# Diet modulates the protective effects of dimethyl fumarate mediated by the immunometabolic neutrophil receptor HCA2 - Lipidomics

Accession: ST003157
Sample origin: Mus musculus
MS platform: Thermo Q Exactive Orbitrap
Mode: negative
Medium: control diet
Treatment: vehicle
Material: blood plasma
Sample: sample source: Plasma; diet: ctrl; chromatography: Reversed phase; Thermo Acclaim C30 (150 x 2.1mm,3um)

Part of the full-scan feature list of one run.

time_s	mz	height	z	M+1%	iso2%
692	2092.093	7.8e4	-	-	-
694	762.567	6.3e5	1	45	-
694	789.616	3.9e5	1	52	-
694	702.546	1.6e5	-	-	-
694	732.557	1.1e5	-	-	-
694	729.594	1.1e5	-	-	-
694	940.554	9.6e4	-	-	-
694	1119.533	7.8e4	1	86	-
694	378.154	5.8e4	-	-	-
697	946.503	7.7e5	-	-	-
697	792.580	6.0e5	1	53	-
697	1528.133	4.7e5	1	93	-
697	1014.491	4.5e5	-	-	-
697	869.611	3.9e5	-	-	-
697	1597.124	3.2e5	-	-	-
697	1664.106	3.0e5	-	-	-
697	1732.094	1.9e5	-	-	-
697	879.662	1.9e5	-	-	-
697	1508.846	1.4e5	1	75	-
697	780.594	1.3e5	-	-	-
697	850.645	7.3e4	-	-	-
700	712.530	2.9e5	-	-	-
700	890.628	2.6e5	1	51	-
700	889.585	2.5e5	-	-	-
700	1579.154	1.7e5	-	-	-
700	818.534	1.4e5	-	-	-
700	1826.088	1.2e5	-	-	-
700	1152.559	1.2e5	-	-	-
703	1642.202	7.1e5	1	89	57
703	1554.148	6.8e5	1	92	43
703	788.583	6.6e5	1	41	-
703	758.572	5.5e5	1	49	-
703	1710.189	4.9e5	1	99	46
703	1622.134	4.4e5	1	90	-
703	1016.586	4.3e5	1	52	-
703	886.582	4.0e5	1	44	-
703	980.675	3.6e5	-	-	-
703	1778.176	3.4e5	1	96	56
703	1690.119	2.7e5	1	104	-
703	726.546	2.5e5	-	-	-
703	1846.163	2.3e5	1	87	50
703	788.627	2.3e5	-	-	-
703	1084.574	2.1e5	1	50	-
703	954.570	2.1e5	1	47	-
703	1666.208	2.1e5	1	121	-
703	1758.106	1.8e5	-	-	-
703	1914.146	1.4e5	1	116	-
703	1734.194	1.4e5	1	106	-
703	1022.555	1.2e5	1	53	-
703	728.562	1.1e5	-	-	-
703	1000.591	1.0e5	-	-	-
703	1803.182	1.0e5	-	-	-
703	895.626	8.4e4	-	-	-
703	1982.134	7.9e4	1	96	-
707	870.620	7.1e5	1	51	17
707	800.562	6.2e5	1	54	-
707	1872.177	5.0e5	1	105	61
707	900.634	4.6e5	1	62	-
707	846.580	4.6e5	-	-	-
707	1692.221	4.5e5	1	99	74
707	1472.884	4.4e5	1	72	-
707	938.611	3.3e5	1	41	-
707	1630.208	2.8e5	1	99	57
707	1760.211	2.4e5	1	121	90
707	2616.793	2.4e5	-	-	-
707	873.601	2.4e5	-	-	-
707	932.603	2.0e5	1	62	-
707	1828.195	1.9e5	1	92	66
707	2549.812	1.9e5	-	-	-
707	1006.599	1.8e5	1	53	-
707	1698.194	1.6e5	1	96	-
707	941.590	1.3e5	-	-	-
707	1766.177	1.2e5	1	111	-
707	1896.181	1.2e5	1	100	82
707	968.620	1.2e5	1	70	-
707	986.568	1.0e5	-	-	-
707	873.671	9.9e4	-	-	-
707	1745.211	9.6e4	-	-	-
707	1794.167	9.6e4	1	106	-
707	1726.170	9.4e4	1	115	100
707	1104.600	9.3e4	-	-	-
707	1155.609	8.1e4	-	-	-
707	438.099	8.0e4	-	-	-
707	970.587	7.8e4	-	-	-
707	984.560	7.5e4	-	-	-
707	1660.190	7.4e4	-	-	-
707	1122.545	6.7e4	-	-	-
707	609.342	5.9e4	-	-	-
707	1823.182	5.6e4	-	-	-
707	2820.731	5.5e4	-	-	-
707	1172.586	5.5e4	-	-	-
710	910.521	6.7e5	1	58	18
710	841.647	6.4e5	1	53	15
710	1654.139	5.4e5	1	93	-
710	978.509	4.0e5	1	62	-
710	1940.166	2.6e5	1	115	67
710	1002.539	2.2e5	1	56	-
710	914.567	2.2e5	1	63	46
710	1070.528	2.0e5	1	60	-
710	1050.543	1.6e5	-	-	-
